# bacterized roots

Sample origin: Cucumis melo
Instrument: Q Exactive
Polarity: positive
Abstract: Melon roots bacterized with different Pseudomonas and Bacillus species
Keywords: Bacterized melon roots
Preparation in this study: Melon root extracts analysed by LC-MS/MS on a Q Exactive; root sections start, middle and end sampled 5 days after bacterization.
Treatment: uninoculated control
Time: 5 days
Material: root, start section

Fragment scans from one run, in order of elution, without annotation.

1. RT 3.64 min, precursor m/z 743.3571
95.0853|2.0;113.0963|7.5;167.1060|2.0;185.1165|2.0;351.1420|24.4;468.3188|2.1;485.3228|1.7;486.3285|3.0;683.3410|100.0;743.3616|51.8

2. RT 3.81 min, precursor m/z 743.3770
77.0238|3.7;89.0011|4.1;337.1615|4.9;351.1412|31.3;683.3395|100.0;688.6220|5.6;699.4122|8.2;725.3836|25.2;743.3776|92.4

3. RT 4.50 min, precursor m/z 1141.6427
521.2876|62.6;523.3032|52.3;581.3092|100.0;582.3114|1.8;583.3246|53.1

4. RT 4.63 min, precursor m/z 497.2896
107.0852|3.8;111.0804|10.9;113.0961|15.3;121.0649|3.9;135.0806|10.9;139.0755|36.1;149.0962|11.5;159.1171|4.7;163.0756|100.0;171.1173|4.2;177.0917|4.0;181.0866|12.7;187.1126|5.4;189.1272|6.2;219.1024|14.1;223.1483|4.5;255.1762|6.3;325.1798|4.4;385.2000|29.9;437.2621|3.9;479.2809|28.4;497.2871|91.7

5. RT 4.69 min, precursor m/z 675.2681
151.8198|3.1;204.1400|2.6;282.1022|3.0;356.2757|2.9;478.7499|3.6;497.1805|20.9;643.2387|11.9;644.2501|15.4;657.2538|14.5;675.2668|100.0

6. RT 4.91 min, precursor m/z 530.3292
80.1116|1.6;87.9735|1.6;113.0209|9.2;185.0423|4.0;201.0376|8.9;203.0528|23.0;352.2832|15.3;368.2786|6.5;530.3303|100.0

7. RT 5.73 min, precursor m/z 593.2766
81.0699|6.3;183.0720|5.9;346.0244|6.3;533.2538|29.9;593.2777|100.0

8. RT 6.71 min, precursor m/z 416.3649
95.0857|2.1;122.0728|2.7;123.0806|3.1;135.0807|2.1;137.0598|1.1;150.0678|24.5;151.0756|100.0;152.0824|10.0;163.0758|2.6;164.0834|4.9;177.0913|7.9;178.0952|2.2;191.1069|28.2;192.1104|2.3;205.1227|3.6;206.1272|1.1;416.3652|75.5

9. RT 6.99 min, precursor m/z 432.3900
107.9075|1.5;140.8156|1.7;164.0833|17.5;165.0908|43.8;166.0951|46.3;167.0966|22.3;206.1254|2.8;207.1285|2.7;432.3869|100.0

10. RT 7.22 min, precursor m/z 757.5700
81.0701|2.0;86.0965|14.0;124.9995|7.0;137.0597|4.5;184.0735|100.0;185.0771|12.2;277.1802|4.2;613.4482|3.7

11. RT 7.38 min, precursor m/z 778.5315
81.0700|1.6;86.0966|11.8;95.0856|1.9;104.1073|1.2;111.0441|2.1;124.9999|6.6;137.0597|12.2;147.1170|1.1;175.1110|1.3;184.0735|100.0;203.1799|1.6;231.1747|3.7;249.1852|2.3;277.1799|12.7;295.1897|3.8;589.4471|22.4;621.4735|5.8;666.5190|1.1;778.5369|1.6

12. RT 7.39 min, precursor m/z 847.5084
134.9818|36.7;180.2214|5.3;617.3281|6.4;685.4816|100.0;703.4891|25.3;705.1763|6.3;735.5103|12.4;797.4736|53.4
